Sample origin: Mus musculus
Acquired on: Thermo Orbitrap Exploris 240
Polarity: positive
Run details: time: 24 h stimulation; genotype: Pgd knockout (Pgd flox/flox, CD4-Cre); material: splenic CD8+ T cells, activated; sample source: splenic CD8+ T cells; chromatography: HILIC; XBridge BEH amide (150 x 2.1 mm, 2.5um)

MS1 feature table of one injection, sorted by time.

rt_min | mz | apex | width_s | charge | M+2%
3.94 | 289.101 | 5.0e5 | 4 | - | -
3.94 | 255.159 | 4.7e5 | 5 | - | -
3.94 | 171.138 | 4.1e5 | 4 | - | -
3.94 | 400.215 | 3.3e5 | 4 | - | -
3.94 | 198.076 | 3.1e5 | 3 | - | -
3.94 | 484.190 | 2.9e5 | 4 | - | -
3.94 | 162.038 | 2.6e5 | 4 | - | -
3.94 | 500.304 | 2.5e5 | 4 | - | -
3.94 | 330.264 | 2.4e5 | 3 | - | -
3.94 | 307.111 | 2.4e5 | 5 | - | -
3.94 | 358.295 | 2.3e5 | 4 | - | -
3.94 | 669.205 | 2.2e5 | 6 | - | -
3.94 | 210.058 | 1.9e5 | 5 | - | -
3.94 | 416.228 | 1.9e5 | 3 | - | -
3.94 | 212.128 | 1.8e5 | 5 | - | -
3.94 | 156.138 | 1.6e5 | 5 | - | -
3.94 | 174.055 | 1.4e5 | 5 | - | -
3.94 | 160.133 | 1.4e5 | 3 | - | -
3.94 | 224.074 | 1.3e5 | 4 | - | -
3.94 | 189.138 | 1.1e5 | 25 | - | -
3.94 | 536.165 | 1.0e5 | 204 | - | -
3.94 | 354.264 | 9.8e4 | 3 | - | -
3.94 | 356.279 | 9.4e4 | 7 | - | -
3.94 | 172.097 | 8.9e4 | 22 | - | -
3.94 | 228.195 | 8.7e4 | 32 | - | -
3.94 | 332.279 | 8.7e4 | 3 | - | -
3.94 | 169.133 | 8.4e4 | 7 | - | -
3.94 | 218.121 | 8.0e4 | 4 | - | -
3.94 | 134.096 | 7.8e4 | 7 | - | -
3.94 | 125.071 | 7.7e4 | 4 | - | -
3.94 | 304.175 | 7.5e4 | 6 | - | -
3.94 | 438.379 | 6.6e4 | 24 | - | -
3.94 | 196.133 | 5.9e4 | 5 | - | -
3.96 | 272.113 | 7.2e5 | 4 | - | -
3.96 | 140.107 | 4.6e5 | 4 | - | -
3.96 | 327.337 | 4.5e5 | 3 | - | -
3.96 | 776.560 | 3.7e5 | 4 | 1 | -
3.96 | 256.175 | 3.3e5 | 8 | - | -
3.96 | 171.113 | 3.0e5 | 4 | - | -
3.96 | 198.149 | 2.9e5 | 4 | - | -
3.96 | 202.089 | 2.6e5 | 4 | - | -
3.96 | 299.306 | 2.6e5 | 4 | - | -
3.96 | 774.544 | 2.6e5 | 4 | 1 | -
3.96 | 778.576 | 2.5e5 | 4 | 1 | -
3.96 | 214.144 | 2.2e5 | 5 | - | -
3.96 | 172.133 | 1.9e5 | 5 | - | -
3.96 | 416.286 | 1.4e5 | 6 | - | -
3.96 | 251.185 | 1.3e5 | 5 | - | -
3.96 | 297.243 | 1.2e5 | 4 | - | -
3.96 | 225.034 | 1.2e5 | 5 | - | -
3.96 | 170.117 | 1.2e5 | 6 | - | -
3.96 | 269.211 | 1.1e5 | 3 | - | -
3.96 | 351.101 | 1.0e5 | 5 | - | -
3.96 | 275.095 | 1.0e5 | 3 | - | -
3.96 | 186.149 | 9.5e4 | 5 | - | -
3.96 | 130.065 | 9.4e4 | 4 | - | -
3.96 | 128.107 | 8.4e4 | 5 | - | -
3.96 | 195.138 | 6.4e4 | 4 | - | -
3.96 | 169.122 | 4.5e4 | 25 | - | -
3.97 | 862.633 | 6.0e5 | 5 | 1 | -
3.97 | 766.574 | 6.0e5 | 5 | 1 | -
3.97 | 792.591 | 5.9e5 | 5 | 1 | -
3.97 | 856.586 | 5.7e5 | 4 | 1 | -
3.97 | 864.649 | 5.5e5 | 5 | 1 | 25
3.97 | 822.601 | 5.2e5 | 5 | 1 | -
3.97 | 830.570 | 4.9e5 | 4 | 1 | -
3.97 | 884.617 | 4.2e5 | 4 | 1 | -
3.97 | 804.554 | 3.8e5 | 5 | 1 | -
3.97 | 820.622 | 3.5e5 | 5 | 1 | -
3.97 | 155.154 | 3.0e5 | 4 | - | -
3.97 | 914.664 | 3.0e5 | 4 | 1 | -
3.97 | 778.540 | 3.0e5 | 5 | 1 | -
3.97 | 824.617 | 3.0e5 | 6 | 1 | -
3.97 | 818.607 | 2.8e5 | 4 | 1 | -
3.97 | 820.586 | 2.8e5 | 5 | 1 | -
3.97 | 882.602 | 2.6e5 | 4 | - | -
3.97 | 822.638 | 2.4e5 | 5 | 1 | -
3.97 | 227.659 | 2.1e5 | 8 | - | -
3.97 | 790.574 | 1.9e5 | 4 | - | -
3.97 | 910.633 | 1.9e5 | 4 | 1 | -
3.97 | 716.524 | 1.9e5 | 5 | 1 | -
3.97 | 854.570 | 1.7e5 | 4 | - | -
3.97 | 912.648 | 1.6e5 | 4 | - | -
3.97 | 738.508 | 1.5e5 | 4 | 1 | -
3.97 | 165.021 | 1.4e5 | 5 | - | -
3.97 | 237.135 | 1.3e5 | 4 | - | -
3.97 | 824.653 | 1.2e5 | 8 | - | -
3.97 | 203.085 | 1.2e5 | 43 | - | -
3.97 | 762.508 | 1.1e5 | 4 | - | -
3.97 | 788.523 | 1.1e5 | 4 | - | -
3.97 | 504.338 | 1.1e5 | 4 | - | -
3.97 | 738.544 | 1.0e5 | 5 | - | -
3.97 | 818.570 | 9.6e4 | 5 | 1 | -
3.97 | 124.076 | 8.4e4 | 6 | - | -
3.97 | 690.508 | 8.4e4 | 6 | - | -
3.97 | 260.071 | 7.1e4 | 7 | - | -
3.97 | 378.194 | 5.5e4 | 26 | - | -
3.99 | 744.556 | 5.2e5 | 7 | 1 | -
3.99 | 200.231 | 1.3e5 | 29 | - | -
3.99 | 446.054 | 7.3e4 | 4 | - | -
3.99 | 444.057 | 7.0e4 | 4 | - | -
3.99 | 716.560 | 5.0e4 | 5 | - | -
3.99 | 702.540 | 4.0e4 | 15 | - | -
4.01 | 772.587 | 6.0e5 | 7 | 1 | -
4.01 | 177.043 | 5.6e5 | 4 | - | -
4.01 | 179.041 | 5.5e5 | 4 | - | -
4.01 | 744.591 | 4.2e5 | 8 | 1 | -
4.01 | 338.050 | 3.9e5 | 4 | - | -
4.01 | 299.149 | 3.1e5 | 5 | - | -
4.01 | 340.047 | 2.8e5 | 6 | - | -
4.01 | 336.053 | 1.7e5 | 4 | - | -
4.01 | 181.037 | 1.7e5 | 4 | - | -
4.01 | 165.076 | 1.6e5 | 5 | - | -
4.01 | 285.047 | 1.5e5 | 4 | - | -
4.01 | 707.077 | 1.4e5 | 4 | - | -
4.01 | 810.531 | 1.2e5 | 20 | - | -
4.01 | 342.044 | 1.2e5 | 4 | - | -
4.01 | 721.056 | 1.1e5 | 4 | - | -
4.01 | 283.050 | 9.1e4 | 4 | - | -
4.01 | 287.044 | 8.7e4 | 4 | - | -
4.01 | 728.523 | 8.6e4 | 11 | 1 | -
4.01 | 742.574 | 7.0e4 | 5 | - | -
4.01 | 826.598 | 3.6e4 | 5 | - | -
4.02 | 718.539 | 5.3e5 | 8 | 1 | -
4.02 | 774.602 | 4.7e5 | 14 | 1 | 15
4.02 | 718.575 | 2.7e5 | 9 | 1 | -
4.02 | 146.060 | 1.5e5 | 5 | - | -
4.02 | 761.543 | 8.5e4 | 7 | - | -
4.02 | 548.365 | 7.1e4 | 6 | - | -
4.02 | 761.634 | 5.4e4 | 7 | - | -
4.02 | 154.086 | 5.3e4 | 8 | - | -
4.02 | 190.148 | 4.0e4 | 7 | - | -
4.04 | 200.242 | 2.0e5 | 15 | - | -
4.04 | 297.102 | 1.3e5 | 9 | - | -
4.04 | 216.232 | 5.4e4 | 5 | - | -
4.04 | 243.134 | 4.3e4 | 41 | - | -
4.06 | 191.164 | 5.8e4 | 50 | - | -
4.06 | 692.559 | 5.6e4 | 14 | - | -
4.06 | 258.279 | 5.4e4 | 4 | - | -
4.06 | 420.332 | 4.1e4 | 96 | - | -
4.06 | 357.088 | 3.9e4 | 4 | - | -
4.06 | 123.964 | 3.7e4 | 43 | - | -
4.06 | 233.915 | 3.6e4 | 9 | - | -
4.06 | 134.117 | 3.5e4 | 49 | - | -
4.07 | 310.118 | 6.8e4 | 9 | - | -
4.07 | 749.588 | 6.2e4 | 13 | 1 | -
4.07 | 123.051 | 6.2e4 | 11 | - | -
4.07 | 592.390 | 5.9e4 | 6 | - | -
4.07 | 818.639 | 5.0e4 | 10 | - | -
4.07 | 200.247 | 4.2e4 | 23 | - | -
4.07 | 273.116 | 3.5e4 | 8 | - | -
4.09 | 123.057 | 2.9e5 | 10 | - | -
4.09 | 692.523 | 2.1e5 | 10 | 1 | -
4.09 | 447.176 | 9.9e4 | 6 | - | -
4.09 | 200.229 | 8.3e4 | 15 | - | -
4.09 | 135.101 | 8.3e4 | 41 | - | -
4.09 | 123.060 | 7.2e4 | 8 | - | -
4.09 | 308.186 | 5.0e4 | 128 | - | -
4.09 | 760.527 | 4.8e4 | 7 | - | -
4.09 | 176.090 | 4.5e4 | 8 | - | -
4.09 | 664.528 | 3.9e4 | 8 | - | -
4.09 | 239.128 | 3.8e4 | 38 | - | -
4.09 | 263.121 | 3.7e4 | 9 | - | -
4.09 | 257.128 | 3.4e4 | 16 | - | -
4.11 | 678.507 | 3.3e5 | 9 | 1 | 17
4.11 | 760.568 | 1.9e5 | 7 | - | -
4.11 | 202.244 | 1.9e5 | 35 | - | -
4.11 | 159.047 | 1.7e5 | 32 | - | -
4.11 | 639.229 | 1.2e5 | 8 | 1 | -
4.11 | 435.444 | 1.1e5 | 15 | 1 | 26
4.11 | 353.091 | 7.5e4 | 11 | - | -
4.11 | 382.216 | 6.3e4 | 10 | - | -
4.11 | 140.126 | 5.5e4 | 11 | - | -
4.11 | 229.050 | 4.2e4 | 12 | - | -
4.11 | 316.285 | 3.7e4 | 34 | - | -
4.12 | 617.247 | 3.9e5 | 9 | - | -
4.12 | 124.052 | 2.0e5 | 8 | - | -
4.12 | 408.232 | 2.0e5 | 10 | 1 | -
4.12 | 354.185 | 1.7e5 | 8 | 1 | -
4.12 | 200.243 | 1.7e5 | 59 | - | -
4.12 | 147.091 | 4.5e4 | 170 | - | -
4.12 | 815.564 | 4.4e4 | 14 | - | -
4.12 | 353.330 | 4.3e4 | 10 | - | -
4.12 | 835.531 | 3.7e4 | 13 | - | -
4.12 | 903.410 | 3.4e4 | 6 | - | -
4.14 | 347.083 | 2.2e5 | 10 | 1 | -
4.14 | 244.191 | 3.7e4 | 11 | - | -
4.14 | 636.417 | 3.6e4 | 9 | - | -
4.14 | 858.526 | 3.6e4 | 15 | - | -
4.14 | 371.049 | 3.5e4 | 7 | - | -
4.16 | 836.544 | 4.8e5 | 15 | 1 | -
4.16 | 902.576 | 4.1e5 | 12 | 1 | -
4.16 | 840.576 | 1.3e5 | 15 | 1 | -
4.16 | 227.660 | 1.1e5 | 10 | - | -
4.16 | 876.560 | 1.1e5 | 12 | 1 | 24
4.16 | 201.235 | 7.3e4 | 20 | - | -
4.16 | 928.591 | 6.8e4 | 11 | 1 | -
4.16 | 930.606 | 6.4e4 | 10 | 1 | -
4.16 | 909.547 | 6.1e4 | 13 | 1 | -
4.16 | 784.514 | 5.4e4 | 18 | 1 | -
